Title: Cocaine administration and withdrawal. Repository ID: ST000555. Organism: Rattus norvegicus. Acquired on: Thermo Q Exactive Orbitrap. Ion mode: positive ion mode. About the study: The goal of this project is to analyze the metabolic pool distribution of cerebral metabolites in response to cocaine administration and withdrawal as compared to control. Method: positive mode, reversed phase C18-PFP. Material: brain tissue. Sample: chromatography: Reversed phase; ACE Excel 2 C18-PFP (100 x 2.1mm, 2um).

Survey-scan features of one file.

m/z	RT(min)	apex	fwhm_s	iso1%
415.4	0.55	3.1e4	4	-
162.3	0.56	8.4e4	4	-
304.6	0.56	8.1e4	4	-
251.1	0.56	6.6e4	4	-
445.2	0.56	4.7e4	3	-
436.8	0.56	4.6e4	3	-
416.8	0.56	4.0e4	4	-
473.9	0.56	3.8e4	4	-
499.0	0.56	3.8e4	3	-
249.9	0.56	3.7e4	4	-
487.1	0.56	3.6e4	6	-
443.9	0.56	3.6e4	3	-
331.9	0.56	3.3e4	3	-
333.7	0.56	3.0e4	3	-
422.3	0.56	2.9e4	3	-
145.1	0.57	1.0e5	4	-
194.9	0.57	1.0e5	4	-
402.5	0.57	6.1e4	3	-
161.1	0.57	5.3e4	5	-
473.0	0.57	5.2e4	4	-
306.5	0.57	4.2e4	4	-
286.7	0.57	3.6e4	4	-
466.8	0.57	3.6e4	3	-
427.7	0.57	3.5e4	3	-
672.2	0.57	3.4e4	3	-
305.7	0.57	3.3e4	4	-
414.5	0.58	7.2e4	4	-
318.4	0.58	5.4e4	3	-
584.9	0.58	4.4e4	2	40
332.6	0.58	4.3e4	4	-
761.6	0.58	4.0e4	3	-
485.1	0.58	3.7e4	4	-
475.1	0.58	3.3e4	6	-
701.5	0.58	3.3e4	3	-
618.5	0.58	3.2e4	4	-
763.7	0.58	3.1e4	2	-
334.5	0.58	3.1e4	2	-
204.2	0.58	3.0e4	6	-
215.1	0.58	7.1e4	2	-
184.2	0.58	4.0e4	5	-
